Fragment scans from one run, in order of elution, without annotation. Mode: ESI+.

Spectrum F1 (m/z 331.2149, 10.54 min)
{"mass": [50.0645,150.0860,198.1323,205.0811,224.2285,235.7700,263.1135,273.1490,273.1616,276.1988,285.1480,287.1984,291.1345,301.1593,314.1732,314.2014,328.9045,329.2114],
 "intensity": [87,94,70,64,64,28,72,66,87,53,100,94,94,45,74,77,30,64]}

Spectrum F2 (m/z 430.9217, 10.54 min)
{"mass": [107.0142,121.0956,122.0744,125.0945,137.0635,137.1427,150.1445,151.0849,158.9656,186.0924,193.0829,204.1274,211.9323,213.0173,221.0805,226.9498,244.2832,262.1523,263.1620,275.1645,277.1734,301.2077,311.2274,311.2520,311.2903,312.2970,313.3130,319.1884,343.1802,363.2158,364.2483,371.2442,387.2196,413.2406,429.2932,429.3372],
 "intensity": [20,18,21,16,18,27,23,25,93,16,19,16,20,18,23,30,20,16,16,19,17,15,16,21,100,31,18,19,19,15,15,25,16,22,18,21]}

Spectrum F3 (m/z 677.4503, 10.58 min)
{"mass": [167.1037,179.1029,200.9550,223.1064,233.1157,245.1862,270.9744,279.1505,345.0928,365.1986,367.2553,371.2574,392.3593,434.2568,435.3109,437.2690,441.3446,467.5413,475.2503,481.2350,485.2075,493.3078,496.2651,496.5800,517.4266,518.4458,564.8435,588.5054,607.5893,612.4893,616.4990,663.4599,674.4667,675.3447,675.4803,675.5377],
 "intensity": [54,51,48,56,46,46,74,46,49,51,48,55,52,50,56,49,46,54,49,59,49,55,52,46,57,48,50,48,63,81,63,55,91,54,100,72]}

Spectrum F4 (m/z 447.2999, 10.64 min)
{"mass": [90.9756,107.9690,122.0966,137.0568,147.0780,158.9611,164.1175,165.0572,165.0875,167.0705,175.9491,178.0978,192.1055,205.1157,221.1549,275.0923,276.1133,293.1353,321.1263,335.1902,347.3005,353.2305,371.1951,387.2830,388.1961,389.1897,389.3091,390.3087,392.3364,399.2333,403.2005,404.2603,445.2314,445.2621,445.3285,445.3882],
 "intensity": [53,44,38,49,43,57,38,38,42,44,52,47,42,40,53,40,39,38,38,49,38,42,39,39,50,40,87,45,39,73,46,39,84,45,94,100]}

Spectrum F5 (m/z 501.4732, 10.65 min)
{"mass": [97.1086,111.1215,123.1214,143.0081,151.1024,158.9632,160.9686,161.0873,162.0537,163.1450,174.9511,193.0889,204.0767,226.9253,226.9518,227.9548,243.8982,249.1889,278.1378,286.3059,294.1757,303.1216,303.1631,401.3205,415.3197,437.2366,437.3115,444.2143,445.2413,457.2831,497.8058,498.3078,498.5843,499.2882,499.3664,499.4448],
 "intensity": [25,27,28,24,30,100,24,21,20,22,26,23,24,26,77,21,25,22,24,21,21,27,21,22,21,21,22,23,24,41,24,21,43,39,41,57]}

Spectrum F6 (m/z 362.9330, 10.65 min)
{"mass": [44.9069,123.0389,158.9648,159.0000,161.0191,179.0713,195.1075,205.1642,207.0930,226.9529,237.1508,245.1493,247.1290,251.1391,264.1676,266.1446,272.1492,276.1928,291.2337,292.1923,295.1972,297.1702,299.1463,301.2533,303.1486,303.1839,303.2602,305.1689,305.2112,317.2151,318.1978,343.1146,360.2149,360.2980,361.2297,361.2700],
 "intensity": [15,19,85,14,13,17,16,14,14,50,15,14,15,18,18,15,16,13,18,13,13,16,16,14,17,17,13,13,16,14,13,13,14,16,58,100]}

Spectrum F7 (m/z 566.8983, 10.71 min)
{"mass": [109.1016,111.1170,158.9639,163.1421,218.1339,221.1485,226.9505,227.9532,231.1718,237.1410,244.1742,261.0867,263.1263,266.1082,277.1057,279.2302,281.1825,285.2991,293.1687,294.9330,339.1877,362.9312,387.2664,415.3930,433.3156,448.3082,452.2528,481.3307,494.2982,520.5912,542.6956,563.3157,563.4225,564.3828,565.3314,565.3831],
 "intensity": [10,14,48,10,10,10,100,28,10,11,10,10,13,10,11,10,10,10,16,14,12,21,12,14,10,10,10,10,10,10,12,10,11,16,20,22]}

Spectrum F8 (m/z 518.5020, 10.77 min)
{"mass": [123.1135,165.0674,191.1770,221.1105,238.2461,250.2516,252.8782,256.2761,262.2531,263.2563,264.2646,277.2223,280.2627,281.2630,282.2865,283.0987,293.1385,305.1728,307.1927,312.8205,316.1595,335.1537,347.1632,391.2096,405.2973,431.3075,433.3663,452.2961,458.3650,459.2006,463.2550,502.3064,515.3583,515.4399,516.2601,516.4474],
 "intensity": [9,9,6,6,7,17,7,9,100,28,9,6,17,6,7,7,9,7,6,7,8,7,7,7,7,7,7,8,7,7,7,7,7,7,7,11]}

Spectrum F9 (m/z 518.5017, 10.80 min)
{"mass": [94.0691,119.0891,137.1312,181.0848,183.1503,183.8566,193.0831,205.1981,223.0916,237.0861,250.2484,262.2506,263.2563,270.3067,279.1174,280.2678,281.0560,281.2657,315.1832,320.2455,328.1076,329.1250,331.2153,333.2003,362.2760,391.2053,404.2278,411.8907,431.3132,432.3969,473.3780,502.3895,515.2426,515.4426,516.2997,516.5232],
 "intensity": [11,9,8,9,12,10,13,9,16,9,9,100,10,11,8,16,9,9,8,9,8,9,9,8,8,10,9,11,11,12,8,15,8,11,9,9]}

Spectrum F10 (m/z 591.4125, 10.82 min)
{"mass": [109.0623,111.1172,125.0279,139.0762,139.0925,169.0543,177.1692,181.0795,200.9581,247.1650,265.1788,266.1839,283.0818,295.0773,301.2080,389.2307,407.2548,419.2508,447.4413,477.3176,478.3216,485.4492,525.3073,528.4276,529.4284,530.4177,532.4292,532.4752,547.2768,556.6295,573.4573,588.4461,588.5137,589.3782,589.4444,589.5106],
 "intensity": [14,13,18,23,15,15,16,13,13,25,42,35,17,15,14,19,13,17,14,21,15,15,15,15,30,14,14,19,14,16,14,15,18,40,100,29]}

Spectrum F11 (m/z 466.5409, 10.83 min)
{"mass": [116.0550,123.0430,136.0891,137.0637,137.1289,151.1487,169.0390,173.1366,201.0653,213.2093,223.0888,235.1350,235.1747,237.1015,240.2748,242.2936,279.1641,281.1596,293.1729,305.2491,307.1855,308.1246,321.2415,323.7994,336.1855,338.1700,340.2007,348.2690,395.2865,397.1723,404.3461,405.2370,463.3000,464.3040,464.3489,466.5365],
 "intensity": [7,10,6,8,6,5,5,7,5,7,5,6,6,5,5,5,5,6,6,5,9,7,6,6,7,6,6,7,5,6,5,5,21,16,5,100]}

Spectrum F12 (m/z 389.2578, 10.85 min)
{"mass": [95.0834,142.9414,149.0545,149.1076,174.1254,192.1469,228.9715,233.0766,235.1352,236.0425,251.1310,261.1548,263.1592,277.1428,278.1509,283.1574,289.1552,291.1554,294.1277,304.2417,315.1340,325.3270,331.1867,331.2120,331.2519,341.1887,351.7321,365.7928,366.6612,373.1455,373.1878,376.4515,379.0820,386.3709,387.2029,387.2339],
 "intensity": [34,36,37,26,38,37,36,34,30,38,31,49,40,39,27,24,34,55,12,20,38,26,39,12,40,33,41,13,13,30,28,15,26,20,54,100]}

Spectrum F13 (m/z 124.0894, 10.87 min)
{"mass": [103.9521,106.0650,107.0728,120.0836,121.0890,122.0919],
 "intensity": [40,31,100,47,29,44]}

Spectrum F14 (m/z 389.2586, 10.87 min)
{"mass": [123.0438,127.1014,149.0260,151.0359,151.1484,175.0717,178.0601,181.0846,215.1255,215.1459,222.1173,237.1164,251.1336,256.0684,273.1639,276.1523,298.7875,305.2625,307.1850,313.1860,332.1718,333.2010,341.1919,345.1665,384.3578,384.8457,387.2253,387.2405,387.2763],
 "intensity": [57,69,74,63,96,91,80,78,94,59,26,89,61,59,44,63,24,83,24,80,35,70,100,41,20,28,87,93,69]}

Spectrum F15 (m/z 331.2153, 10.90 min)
{"mass": [122.1006,139.0745,155.1978,174.9899,189.0879,203.1075,205.0494,240.2649,245.1609,273.1407,286.2039,315.1895,327.9663,329.1992],
 "intensity": [65,80,74,11,74,81,9,59,100,31,74,59,24,63]}

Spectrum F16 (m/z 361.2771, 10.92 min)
{"mass": [124.0860,153.0534,158.9623,175.1484,178.9805,193.0914,195.0517,197.0973,205.0813,205.1183,213.1076,219.0965,223.0917,235.1319,255.0952,262.1075,268.3111,275.1614,277.1459,279.1109,285.2189,294.8824,301.1354,303.1905,304.1130,305.1308,305.2000,316.1982,325.1724,329.1395,339.1258,342.0385,343.0810,345.1912,359.2638,361.2780],
 "intensity": [41,33,100,39,43,50,43,45,41,30,56,57,30,30,30,44,38,48,41,28,66,50,63,37,43,40,40,45,52,32,49,39,43,52,45,35]}

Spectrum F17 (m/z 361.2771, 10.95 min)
{"mass": [119.0936,122.1055,132.9889,158.9626,161.0242,161.1025,165.0905,177.0846,179.0659,191.1083,226.1434,231.0998,234.1140,235.0895,235.1353,247.1352,263.1238,265.1066,275.1651,277.1495,285.1486,287.1282,289.2298,304.2036,305.1312,305.1573,305.2147,306.1716,313.2061,317.1725,317.2045,345.1695,358.1968,358.3852,359.2211,359.2602],
 "intensity": [68,65,30,55,62,46,49,41,51,58,51,43,53,58,55,58,32,61,30,58,47,45,68,42,51,49,43,39,50,39,31,47,43,35,100,47]}

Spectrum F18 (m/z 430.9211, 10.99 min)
{"mass": [139.0770,147.0125,158.9653,171.0970,176.9730,192.1079,210.0906,220.1492,226.9512,228.9530,231.1174,231.2263,233.0791,243.0311,245.0271,265.1448,283.2622,299.1627,303.2282,307.1432,311.2963,312.2917,333.2356,342.1596,345.3108,358.2336,359.2514,363.2157,373.1961,373.2678,384.2136,400.3233,428.3542,428.3912,429.2427,429.3180],
 "intensity": [9,7,65,7,7,8,7,7,100,7,7,9,9,11,11,7,8,7,9,10,12,14,10,8,9,8,7,7,9,7,8,9,9,9,10,26]}

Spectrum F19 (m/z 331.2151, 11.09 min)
{"mass": [59.0602,109.1040,122.0637,151.1195,155.0744,179.0713,184.1107,195.0353,196.1125,198.9966,209.1863,240.2597,247.1290,252.7645,255.9418,270.7687,273.1629,274.1558,286.0400,298.2108,329.1952,329.2664,331.2105],
 "intensity": [5,8,12,15,12,11,14,10,13,12,12,11,8,10,11,7,13,12,13,10,8,12,100]}

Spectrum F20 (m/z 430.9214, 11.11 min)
{"mass": [90.9758,123.0418,158.9635,175.0693,175.1115,191.0998,200.9467,205.0414,226.9520,243.0345,246.0909,248.2625,260.1328,273.1117,275.1548,303.1870,305.1690,305.2386,311.2959,312.2986,314.9112,317.2005,328.1977,329.1900,347.1703,360.1011,365.2026,370.2749,371.3327,373.1682,374.1993,411.2447,428.2681,429.2458,429.2935,429.3329],
 "intensity": [28,26,100,36,26,30,26,26,40,28,39,30,30,33,27,26,28,29,46,52,27,27,26,29,27,33,30,39,31,29,26,34,28,41,43,28]}

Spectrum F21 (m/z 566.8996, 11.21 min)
{"mass": [107.9696,110.0706,111.1236,143.9806,158.9663,226.9525,233.1128,240.2654,241.1053,251.0929,257.1272,273.1182,286.8951,303.0864,303.2251,315.0736,315.1973,321.2043,325.0754,351.2188,381.1576,393.2352,397.2038,464.5296,479.2725,482.5197,497.2280,499.2982,505.3380,505.4409,523.4066,531.4833,563.3854,564.3727,564.8533,565.3672],
 "intensity": [7,7,10,8,40,100,7,9,8,7,6,9,9,9,7,8,7,7,7,8,9,7,9,7,8,7,7,8,8,7,9,8,12,25,12,12]}

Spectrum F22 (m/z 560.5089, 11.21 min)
{"mass": [121.1001,135.0046,150.9749,209.1773,218.9198,221.1073,226.9497,237.1198,251.1244,291.1619,298.9152,305.1643,309.1175,333.2868,347.2445,352.1797,359.1461,391.0085,401.3213,415.1933,416.3540,419.3198,427.2226,431.2553,435.1700,503.4115,512.3012,516.3545,557.2642,557.4113,557.4876,558.3294,558.4734,558.5049,558.5847,560.5020],
 "intensity": [5,5,6,6,5,5,5,7,6,6,5,5,6,5,6,5,5,6,6,5,5,5,5,6,5,5,6,6,6,10,13,6,6,9,5,100]}

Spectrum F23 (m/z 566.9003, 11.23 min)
{"mass": [90.9814,137.1315,158.9658,159.9754,166.0612,169.1713,199.0753,208.8756,209.0741,222.0944,226.9533,229.9516,270.3105,277.1729,294.1451,294.9820,296.1865,329.2593,346.1594,361.1828,365.0056,397.2721,397.3871,431.3678,497.4110,498.4325,501.3867,503.3635,528.4440,553.7965,563.2786,563.3849,564.3806,565.3622],
 "intensity": [11,9,53,12,10,8,11,9,9,11,100,10,9,10,8,10,8,8,10,9,8,10,9,8,8,8,10,8,8,9,8,14,37,28]}

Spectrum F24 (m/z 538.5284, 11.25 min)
{"mass": [135.1178,200.9544,252.2703,253.2716,254.2824,256.2646,264.2696,265.2726,282.2788,283.2864,502.3330,520.5107,536.3215,536.5773],
 "intensity": [4,4,14,5,4,6,100,23,21,4,3,4,4,5]}

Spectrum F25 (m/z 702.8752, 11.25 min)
{"mass": [164.1102,165.1502,192.0783,199.1288,223.1786,226.9539,227.9566,251.1697,279.0818,286.1381,291.2240,295.9425,304.1546,321.1305,323.1667,325.2041,335.2054,353.2237,359.0039,362.9262,401.2932,403.2372,429.4029,431.1782,431.9182,434.2953,447.9141,462.2836,463.2708,495.5606,498.2642,592.4105,633.4804,699.5244,699.6238,700.6270],
 "intensity": [8,8,8,8,8,100,12,8,8,8,8,11,9,15,8,17,8,8,8,26,8,9,9,10,11,9,8,12,11,11,8,8,8,12,10,22]}

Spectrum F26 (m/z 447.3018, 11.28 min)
{"mass": [106.9507,123.0447,134.0377,137.0546,175.0382,175.9610,177.1617,193.0821,195.1078,205.0846,209.0858,226.9675,231.1333,245.0125,251.1251,253.1192,263.2404,278.1879,279.1947,317.2474,333.2768,335.2126,341.2558,350.8001,370.8276,375.2830,379.2105,387.2378,390.2386,398.8528,400.2691,445.2375,445.2763,445.3186,445.3680,447.2955],
 "intensity": [10,12,10,10,10,9,10,10,14,11,10,10,11,12,10,10,11,10,16,10,10,12,10,10,10,11,11,17,11,10,11,13,16,18,20,100]}

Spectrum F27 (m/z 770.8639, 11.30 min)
{"mass": [108.0795,122.0967,158.9657,173.2023,191.0310,226.9521,227.9639,233.0801,261.0746,271.1652,279.0853,294.9385,297.0975,299.0465,349.1540,350.2110,353.2045,362.9282,363.9302,364.9256,374.1615,376.2587,417.9971,424.3075,430.9140,461.2589,487.0913,516.8485,634.8943,639.3138,690.4186,703.5294,711.6194,767.4807,767.6165,768.6400],
 "intensity": [16,18,18,17,15,100,18,16,16,15,31,21,47,15,18,22,16,80,26,15,16,16,16,17,34,19,15,16,18,16,18,19,26,18,23,27]}

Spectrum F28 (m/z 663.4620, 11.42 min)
{"mass": [123.1212,158.9657,175.1351,215.1257,216.9218,221.0954,226.9499,242.9196,268.0208,281.1376,283.2674,290.1404,309.9857,311.1081,391.2550,395.2537,457.3295,459.4004,475.2286,495.2679,497.2701,514.7410,523.4746,550.1724,551.3279,551.3639,569.4887,595.5273,597.3537,598.5075,607.3942,608.3903,624.8764,661.4214,661.5894,663.4583],
 "intensity": [20,15,16,16,15,24,38,24,18,15,15,15,15,22,16,15,16,20,16,58,16,16,17,18,100,20,18,16,21,16,58,19,18,22,17,22]}

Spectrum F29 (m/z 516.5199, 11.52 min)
{"mass": [107.9670,147.1205,172.1116,172.9418,175.9568,181.0785,217.1172,242.9246,259.1564,264.2661,268.2901,280.2976,292.2277,303.1611,307.1908,348.2225,379.1959,403.1260,415.3575,444.2658,451.6878,455.2186,455.2754,457.4294,458.4516,459.1849,459.3140,459.3512,473.3625,473.3971,482.3161,500.3636,513.3200,514.4405,514.8198],
 "intensity": [60,68,78,62,75,82,84,65,63,59,69,60,74,100,65,79,59,66,77,75,63,62,72,84,65,60,60,60,68,74,59,62,82,71,88]}

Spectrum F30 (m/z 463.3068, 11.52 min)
{"mass": [121.0972,154.0588,158.9670,171.0573,207.0601,219.1690,226.9507,231.1769,233.1481,235.1402,249.0678,253.0950,261.1017,265.1307,273.1135,275.1669,345.1837,347.1796,348.2596,353.1871,360.1483,363.2142,373.3431,395.2526,399.3068,401.2340,403.3098,405.2186,420.2066,445.1808,446.2397,460.2517,460.3467,461.2749,461.3148,461.3654],
 "intensity": [41,39,44,39,45,38,39,36,34,36,35,43,39,39,38,39,37,39,36,36,36,44,77,37,39,42,38,36,37,39,39,40,50,74,50,100]}

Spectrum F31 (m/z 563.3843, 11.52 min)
{"mass": [57.9242,111.0033,158.9640,163.1185,167.0643,183.0712,192.0326,226.9512,227.9593,229.0815,238.1556,242.1156,262.1834,265.1145,271.0551,309.1263,313.1003,315.1696,321.2455,335.1225,337.1586,368.2994,393.2357,420.2270,432.3904,433.3387,452.3399,470.0600,518.5839,531.3526,560.4078,561.2732,561.3549,561.4056,561.4984,561.8648],
 "intensity": [13,22,40,11,12,11,18,100,14,11,12,12,11,10,10,12,11,16,11,15,11,10,20,11,11,11,13,11,14,11,11,13,23,13,12,12]}

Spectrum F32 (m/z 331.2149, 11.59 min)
{"mass": [106.0611,123.0374,129.9877,151.1120,152.0775,156.0722,163.0788,186.1144,191.1797,212.2427,231.2176,235.0954,240.2749,256.2187,263.1236,273.0954,274.1490,291.1180],
 "intensity": [70,41,70,75,75,21,64,77,43,49,57,90,100,49,54,51,62,69]}

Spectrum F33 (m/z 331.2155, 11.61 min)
{"mass": [123.0815,131.9648,163.1118,179.1004,193.0831,199.0918,240.2717,243.1369,243.1959,252.7736,261.0999,273.1578,276.1792,299.1666,328.7605,329.1952,329.6705],
 "intensity": [65,80,75,49,65,69,69,59,86,61,88,98,69,67,37,100,53]}

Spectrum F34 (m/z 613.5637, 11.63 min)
{"mass": [113.0620,123.0407,135.0046,135.0231,139.0702,158.9647,171.1051,199.1030,226.9539,240.0959,243.1090,254.9363,261.1739,273.0953,275.0789,297.1527,333.2252,343.1069,344.0439,357.1130,389.3150,447.3739,459.2984,471.3322,487.1872,497.2193,515.5184,542.0614,545.4540,554.6074,567.6810,581.3387,610.3452,611.4008,611.4411,611.5375],
 "intensity": [26,31,30,27,29,24,27,28,27,25,25,26,27,27,27,26,24,26,30,25,25,28,29,28,29,25,24,34,27,27,27,28,32,27,24,100]}

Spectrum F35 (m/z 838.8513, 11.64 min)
{"mass": [149.1051,173.0759,174.9351,175.1218,177.1003,177.1388,178.1688,187.1230,226.9494,226.9730,252.1696,277.1790,277.2089,279.1608,291.1688,294.9419,347.2112,355.0687,362.9256,363.9236,430.9133,431.9201,471.2976,493.3171,498.9041,498.9516,502.9251,517.4950,529.4711,550.3737,565.9846,566.8852,590.1633,685.4330,835.5922,835.6696],
 "intensity": [11,23,11,21,11,10,15,12,19,12,10,12,11,12,12,20,12,13,47,12,100,15,12,14,20,17,12,12,12,12,11,31,11,15,12,19]}

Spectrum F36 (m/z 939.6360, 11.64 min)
{"mass": [154.1486,203.0031,226.9495,242.9291,267.1128,273.1282,273.1646,274.0500,274.1738,275.1257,275.1605,277.1438,277.1790,278.1043,278.1832,278.2082,279.1222,279.1547,279.2173,279.2838,280.1293,281.1674,291.1212,362.9363,373.2645,379.2096,415.1854,427.0746,436.1963,515.3557,515.9013,517.2505,563.3834,601.4144,737.6484,837.5693],
 "intensity": [16,18,21,14,17,14,77,13,32,24,34,68,100,15,31,19,27,14,15,17,18,26,14,16,15,17,14,18,15,13,16,15,13,15,14,15]}

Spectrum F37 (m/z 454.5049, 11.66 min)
{"mass": [119.0870,128.1426,165.1670,189.0173,193.0915,198.2224,205.1013,215.0325,219.8573,220.1378,223.0620,223.1215,226.2541,227.2588,230.2476,237.1046,239.1377,254.2837,282.3088,307.2344,311.1962,318.1584,325.1582,335.2177,339.3899,365.1571,370.1985,384.2532,387.2553,389.3045,423.2786,436.3210,436.4890,437.4875,437.5002,452.5103],
 "intensity": [21,23,29,23,23,24,23,31,23,24,25,26,67,35,75,21,24,71,26,31,21,25,22,21,24,26,25,21,24,21,26,28,100,38,28,21]}

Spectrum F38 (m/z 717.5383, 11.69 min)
{"mass": [158.1051,158.9647,174.9363,183.0587,193.0970,197.1101,226.9492,242.9251,244.1684,246.1909,247.1787,265.1419,278.1673,279.1508,285.0172,293.1759,294.9370,329.2551,337.2002,352.8899,375.1818,376.2505,379.1127,383.2121,403.2121,430.9159,463.3337,485.3351,595.4938,647.5674,649.3005,714.4205,715.4445,715.5508,715.6108,717.5295],
 "intensity": [34,26,31,30,25,30,76,81,26,26,35,25,26,26,26,30,29,29,40,29,28,26,26,32,33,33,29,26,26,36,31,35,26,41,46,100]}

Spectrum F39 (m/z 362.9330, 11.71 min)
{"mass": [90.9737,90.9908,99.0501,127.1152,158.9655,159.9651,165.0904,175.1459,177.0898,179.0605,180.1408,191.0999,200.1971,206.0917,221.8569,225.7903,226.9513,227.0271,233.1161,233.1404,236.1067,245.1087,273.1449,273.1843,295.1697,297.2009,303.2046,304.1931,305.1693,306.1726,319.1427,319.2209,360.2451,361.1936,361.2314,361.2716],
 "intensity": [14,21,14,14,92,13,16,15,18,17,16,15,16,17,13,17,20,16,17,15,14,13,18,16,14,17,17,13,15,15,13,15,15,38,67,100]}

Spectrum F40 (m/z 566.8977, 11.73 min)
{"mass": [132.9913,137.0942,158.9647,178.8690,207.2134,210.1951,226.9518,228.9545,231.0696,245.0902,251.1249,253.1539,255.2132,277.1696,287.1183,294.0973,294.9430,340.3260,349.2657,393.2242,401.2848,409.2621,409.3507,415.3239,430.3474,437.2784,506.3059,508.3142,520.5701,535.3180,559.3336,563.3827,563.4603,564.3761,564.8659,565.2639],
 "intensity": [5,6,28,6,5,6,100,5,6,5,6,5,6,10,5,5,9,6,5,5,5,6,5,6,6,7,6,5,5,5,6,8,8,11,6,5]}

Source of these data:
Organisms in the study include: Acropora, Porites
MS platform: maXis
Study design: Coral holobionts on remote reef islands were sampled along transects across the interface with competing algae or other corals. Samples A to E run from coral, through the interaction zone, into the competitor. The study tests how self versus non-self interactions change the coral metabolome.
Preparation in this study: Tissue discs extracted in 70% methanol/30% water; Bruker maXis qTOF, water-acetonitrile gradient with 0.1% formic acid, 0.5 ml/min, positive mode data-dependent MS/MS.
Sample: extract: 70% methanol; material: coral or algae tissue disc; method: maXis qTOF positive mode; setting: Flint island; transect sample: B
Data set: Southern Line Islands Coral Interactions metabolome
